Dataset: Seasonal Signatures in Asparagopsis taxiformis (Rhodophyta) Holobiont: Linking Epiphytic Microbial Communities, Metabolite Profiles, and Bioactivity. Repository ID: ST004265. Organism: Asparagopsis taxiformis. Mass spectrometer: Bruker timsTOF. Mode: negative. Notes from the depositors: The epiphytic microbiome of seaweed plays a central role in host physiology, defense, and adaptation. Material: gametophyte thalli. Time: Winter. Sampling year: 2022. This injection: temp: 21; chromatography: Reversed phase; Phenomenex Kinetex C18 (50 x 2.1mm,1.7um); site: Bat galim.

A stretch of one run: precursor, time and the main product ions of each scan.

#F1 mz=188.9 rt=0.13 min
Intense: 126.9

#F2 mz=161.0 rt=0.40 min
Intense: 161.0

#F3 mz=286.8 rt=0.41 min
Intense: 101.0; 286.7; 142.0

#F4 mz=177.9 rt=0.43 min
Intense: 160.8

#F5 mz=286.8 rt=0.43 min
Intense: 204.9; 125.0

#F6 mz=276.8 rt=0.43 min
Intense: 177.9; 179.9; 160.8; 150.9 | Moderate: 162.8; 126.9; 133.0; 175.9; 177.9; 191.9; 158.8; 106.0; 113.0

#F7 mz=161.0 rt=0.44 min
Intense: 160.8

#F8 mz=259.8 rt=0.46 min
Intense: 178.9; 170.8; 176.9 | Moderate: 126.9

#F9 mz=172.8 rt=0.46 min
Intense: 172.8; 128.9

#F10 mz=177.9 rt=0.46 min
Intense: 160.8

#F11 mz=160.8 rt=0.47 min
Intense: 160.8; 161.0 | Moderate: 158.8

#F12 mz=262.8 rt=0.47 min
Intense: 126.9; 218.8 | Moderate: 172.8; 148.9; 220.8

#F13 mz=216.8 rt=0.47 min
Intense: 172.8 | Moderate: 174.8; 170.8

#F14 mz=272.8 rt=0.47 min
Intense: 126.9 | Moderate: 148.9; 190.9; 175.9; 158.8

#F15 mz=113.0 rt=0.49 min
Intense: 113.0 | Moderate: 113.2

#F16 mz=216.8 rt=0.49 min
Intense: 172.8 | Faint: 174.8

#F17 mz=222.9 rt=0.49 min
Intense: 126.9 | Moderate: 204.9; 143.0

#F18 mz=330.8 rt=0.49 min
Intense: 113.0 | Moderate: 172.8 | Faint: 216.8; 126.9; 174.8; 114.0

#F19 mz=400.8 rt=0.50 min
Intense: 126.9 | Moderate: 162.8; 216.8; 174.8; 172.8; 216.8; 272.8; 303.9; 115.0; 148.9; 273.8

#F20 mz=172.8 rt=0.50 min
Intense: 172.8; 128.9 | Faint: 158.0; 129.9; 156.0; 129.2; 127.9; 173.0; 159.8; 126.9; 129.5; 157.9

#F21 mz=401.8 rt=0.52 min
Intense: 126.9; 170.8 | Moderate: 172.8; 264.7; 160.8; 125.0; 262.7; 146.9; 202.9; 254.7; 216.8; 161.0

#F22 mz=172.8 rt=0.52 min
Intense: 172.8; 128.9 | Faint: 157.9; 158.4; 102.1; 101.1; 144.0; 126.9; 172.9; 127.9; 172.7; 118.2; 131.7; 173.2; 158.5

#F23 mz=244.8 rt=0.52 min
Intense: 172.8 | Moderate: 126.9; 174.8; 127.0

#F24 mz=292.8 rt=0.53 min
Intense: 126.9 | Moderate: 170.8; 174.8; 193.0

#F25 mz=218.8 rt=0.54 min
Intense: 174.8 | Faint: 172.8

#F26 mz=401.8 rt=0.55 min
Intense: 126.9; 170.8; 172.8 | Moderate: 262.7; 146.9; 258.8; 100.0

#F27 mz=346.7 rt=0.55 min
Intense: 267.8; 126.9; 265.8 | Moderate: 346.7; 186.9; 269.8; 239.8; 144.9; 188.9; 344.7 | Faint: 142.9; 268.8; 113.0; 237.8; 264.8; 172.8; 170.8; 262.8; 276.8; 260.8; 241.8; 266.8; 214.8; 222.8; 174.8; 208.9; 346.7; 180.8

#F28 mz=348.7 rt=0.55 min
Intense: 267.8; 126.9 | Moderate: 269.8; 348.7; 346.7; 265.8; 239.8; 188.9; 142.9; 172.8; 144.9; 186.9; 241.8 | Faint: 264.8; 113.0; 268.8; 237.8; 214.8; 214.8; 278.8; 216.8; 276.8; 108.1; 128.9; 190.9; 143.9; 239.8; 274.8

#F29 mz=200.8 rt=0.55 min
Intense: 118.9; 200.8; 120.9 | Moderate: 175.0; 157.0; 159.0; 157.0; 200.8; 201.1; 156.5

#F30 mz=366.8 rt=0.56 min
Intense: 172.8; 252.7; 170.8; 176.9; 113.0; 182.8; 216.8; 126.9

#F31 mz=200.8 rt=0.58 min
Intense: 175.0; 157.0; 200.8; 159.0; 120.9; 118.9; 198.8; 157.0; 159.0; 175.0 | Moderate: 143.0; 115.0

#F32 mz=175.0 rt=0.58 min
Intense: 113.0; 174.8 | Moderate: 133.0; 130.9

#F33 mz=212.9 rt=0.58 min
Intense: 170.8

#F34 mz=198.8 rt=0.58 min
Intense: 118.9; 198.8

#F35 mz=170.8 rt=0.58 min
Intense: 128.9; 126.9; 170.8 | Moderate: 155.9

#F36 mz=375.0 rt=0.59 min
Intense: 217.0 | Moderate: 126.9; 177.9; 175.0; 294.7; 172.8; 296.7 | Faint: 180.8; 278.7; 175.9; 160.8; 258.8; 218.8; 179.9

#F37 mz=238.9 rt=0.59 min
Intense: 126.9

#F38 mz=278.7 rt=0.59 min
Intense: 200.8 | Moderate: 172.8; 118.9; 278.7; 126.9 | Faint: 182.9; 198.8

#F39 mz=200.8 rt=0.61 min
Intense: 175.0; 120.9; 200.8; 118.9; 157.0 | Moderate: 161.0; 159.0; 131.0; 201.0; 154.9; 115.0

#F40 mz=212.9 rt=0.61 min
Intense: 170.8

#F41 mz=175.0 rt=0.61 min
Intense: 113.0 | Moderate: 174.8; 133.0

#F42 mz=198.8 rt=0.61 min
Intense: 118.9

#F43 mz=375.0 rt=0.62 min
Intense: 217.0 | Moderate: 175.0; 126.9; 172.8; 294.7; 173.0; 218.0 | Faint: 177.9; 258.8; 296.7; 179.9; 294.7; 238.9

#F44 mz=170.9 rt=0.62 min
Intense: 170.8 | Moderate: 126.9; 128.0

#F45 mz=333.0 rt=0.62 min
Intense: 113.0; 126.9 | Moderate: 175.0; 217.0; 256.8 | Faint: 157.0

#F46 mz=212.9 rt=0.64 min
Intense: 170.8 | Moderate: 212.9

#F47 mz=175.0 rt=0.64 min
Intense: 113.0; 133.0 | Moderate: 174.8; 114.0

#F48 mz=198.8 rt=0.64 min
Intense: 118.9

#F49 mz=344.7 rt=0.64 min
Intense: 265.8; 126.9; 186.9; 267.8; 142.9; 237.8 | Moderate: 113.0; 344.7; 239.8; 144.9; 188.9; 239.8; 344.7

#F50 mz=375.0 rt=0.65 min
Intense: 217.0 | Moderate: 173.0; 294.7; 126.9; 172.8; 175.0; 296.7; 258.8; 236.9; 174.8; 116.9; 374.6

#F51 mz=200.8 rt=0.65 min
Intense: 175.0; 159.0; 118.9; 120.9; 161.0; 157.0; 200.8 | Moderate: 157.1; 157.0; 115.0; 200.8; 104.3
